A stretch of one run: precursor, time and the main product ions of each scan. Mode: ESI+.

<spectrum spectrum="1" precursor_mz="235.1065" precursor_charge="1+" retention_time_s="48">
<x>111.0531 113.9631 131.9737 151.0384 175.0749 175.1120 217.0863 217.1225 217.1592 235.1064</x>
<abundance>0.18 0.06 0.10 0.52 0.02 0.03 0.03 0.04 0.02 1.00</abundance>
</spectrum>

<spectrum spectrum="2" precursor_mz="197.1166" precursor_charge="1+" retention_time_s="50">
<x>123.0798 135.1165 137.0591 137.0951 151.0751 151.1113 155.0694 179.0687 179.1058 197.1146</x>
<abundance>0.51 0.13 0.11 0.08 0.10 0.08 0.07 0.10 0.40 1.00</abundance>
</spectrum>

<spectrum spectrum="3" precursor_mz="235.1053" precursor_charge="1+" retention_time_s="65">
<x>111.0530 113.9632 131.9740 151.0383 175.0749 175.1116 189.0892 217.1210 217.1585 235.1058</x>
<abundance>0.16 0.02 0.03 0.49 0.02 0.02 0.02 0.03 0.02 1.00</abundance>
</spectrum>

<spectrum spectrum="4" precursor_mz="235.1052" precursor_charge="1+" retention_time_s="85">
<x>111.0531 151.0385 161.0967 175.1116 189.0914 193.0860 217.0866 217.1230 217.1590 235.1063</x>
<abundance>0.16 0.46 0.02 0.02 0.02 0.02 0.02 0.02 0.02 1.00</abundance>
</spectrum>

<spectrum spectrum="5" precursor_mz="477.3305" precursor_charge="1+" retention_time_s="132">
<x>86.0961 101.0135 108.0248 127.1234 177.1054 185.0255 249.1564 250.1595 251.1621 370.8564</x>
<abundance>0.06 0.03 0.04 0.04 0.04 0.05 0.79 1.00 0.69 0.04</abundance>
</spectrum>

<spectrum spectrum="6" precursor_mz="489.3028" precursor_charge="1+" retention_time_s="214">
<x>489.3030</x>
<abundance>1.00</abundance>
</spectrum>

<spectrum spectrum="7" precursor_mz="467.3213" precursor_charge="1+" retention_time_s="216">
<x>78.8731 167.0748 210.1477 224.1272 227.1744 337.2090 354.2393 440.8137 449.3116 467.3176</x>
<abundance>0.06 0.05 0.21 0.08 0.09 0.17 0.19 0.08 0.24 1.00</abundance>
</spectrum>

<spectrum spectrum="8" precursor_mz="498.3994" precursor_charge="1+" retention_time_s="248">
<x>414.2523 435.3308 453.3414 460.2920 462.2874 477.2987 478.3031 480.2466 480.2983 496.3145</x>
<abundance>0.09 0.35 1.00 0.56 0.07 0.11 1.00 0.23 0.72 0.30</abundance>
</spectrum>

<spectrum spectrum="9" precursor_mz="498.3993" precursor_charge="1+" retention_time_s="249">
<x>435.3316 453.3405 460.2920 462.2880 478.3029 480.2463 480.2976 496.3121</x>
<abundance>0.37 1.00 0.59 0.11 0.94 0.27 0.69 0.26</abundance>
</spectrum>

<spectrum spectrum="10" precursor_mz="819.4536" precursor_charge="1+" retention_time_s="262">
<x>819.4521</x>
<abundance>1.00</abundance>
</spectrum>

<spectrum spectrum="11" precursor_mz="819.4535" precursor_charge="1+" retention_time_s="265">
<x>819.4520 819.5845 819.6441</x>
<abundance>1.00 0.03 0.03</abundance>
</spectrum>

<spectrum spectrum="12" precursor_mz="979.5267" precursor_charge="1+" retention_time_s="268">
<x>106.9300 119.8840 196.9249 216.9110 290.7841 377.3160 537.3452 707.8237 873.3841 979.5261</x>
<abundance>0.01 0.01 0.01 0.01 0.01 0.01 0.01 0.01 0.01 1.00</abundance>
</spectrum>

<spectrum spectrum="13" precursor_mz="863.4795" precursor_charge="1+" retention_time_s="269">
<x>863.4786 863.6863</x>
<abundance>1.00 0.03</abundance>
</spectrum>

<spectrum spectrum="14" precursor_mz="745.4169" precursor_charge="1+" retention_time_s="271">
<x>745.4161</x>
<abundance>1.00</abundance>
</spectrum>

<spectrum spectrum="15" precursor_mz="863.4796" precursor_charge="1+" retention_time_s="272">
<x>398.6915 863.4778</x>
<abundance>0.01 1.00</abundance>
</spectrum>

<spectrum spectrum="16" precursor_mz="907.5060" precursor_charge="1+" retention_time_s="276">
<x>907.5045 907.6570</x>
<abundance>1.00 0.03</abundance>
</spectrum>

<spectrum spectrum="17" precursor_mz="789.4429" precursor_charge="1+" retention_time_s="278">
<x>789.4424</x>
<abundance>1.00</abundance>
</spectrum>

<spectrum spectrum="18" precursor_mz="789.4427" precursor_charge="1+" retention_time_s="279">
<x>789.4411 789.5646 789.6223</x>
<abundance>1.00 0.04 0.03</abundance>
</spectrum>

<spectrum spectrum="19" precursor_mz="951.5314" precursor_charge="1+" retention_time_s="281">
<x>951.5297 951.6926 951.7703</x>
<abundance>1.00 0.05 0.04</abundance>
</spectrum>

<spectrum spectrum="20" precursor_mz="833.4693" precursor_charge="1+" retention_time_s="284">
<x>833.4679 833.6653</x>
<abundance>1.00 0.03</abundance>
</spectrum>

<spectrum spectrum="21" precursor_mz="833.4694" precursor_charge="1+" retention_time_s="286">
<x>833.4683</x>
<abundance>1.00</abundance>
</spectrum>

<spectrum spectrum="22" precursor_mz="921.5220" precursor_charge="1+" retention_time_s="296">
<x>921.5195</x>
<abundance>1.00</abundance>
</spectrum>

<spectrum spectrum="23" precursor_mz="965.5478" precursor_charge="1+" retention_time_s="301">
<x>965.5457 965.7135 965.7914</x>
<abundance>1.00 0.03 0.03</abundance>
</spectrum>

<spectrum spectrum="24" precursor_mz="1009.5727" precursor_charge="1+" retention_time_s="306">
<x>1009.5712 1009.7565</x>
<abundance>1.00 0.04</abundance>
</spectrum>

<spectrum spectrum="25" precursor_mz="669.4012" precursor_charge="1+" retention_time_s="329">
<x>668.3883 669.4001</x>
<abundance>0.24 1.00</abundance>
</spectrum>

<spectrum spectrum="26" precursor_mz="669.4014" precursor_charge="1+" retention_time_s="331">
<x>668.3881 669.3998</x>
<abundance>0.22 1.00</abundance>
</spectrum>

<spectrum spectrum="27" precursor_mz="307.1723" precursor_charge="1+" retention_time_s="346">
<x>185.1361 186.1394 307.1727</x>
<abundance>1.00 0.08 0.69</abundance>
</spectrum>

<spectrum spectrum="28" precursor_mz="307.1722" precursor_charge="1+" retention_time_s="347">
<x>185.1359 186.1393 307.1724</x>
<abundance>1.00 0.08 0.72</abundance>
</spectrum>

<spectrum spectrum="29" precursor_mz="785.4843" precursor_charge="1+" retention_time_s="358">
<x>235.1136 785.4837</x>
<abundance>0.01 1.00</abundance>
</spectrum>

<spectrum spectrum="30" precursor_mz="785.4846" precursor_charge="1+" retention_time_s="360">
<x>235.1122 785.4844</x>
<abundance>0.01 1.00</abundance>
</spectrum>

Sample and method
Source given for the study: environmental samples
Mass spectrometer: LTQ Orbitrap Elite
Material: sea spray aerosol on filter
Title: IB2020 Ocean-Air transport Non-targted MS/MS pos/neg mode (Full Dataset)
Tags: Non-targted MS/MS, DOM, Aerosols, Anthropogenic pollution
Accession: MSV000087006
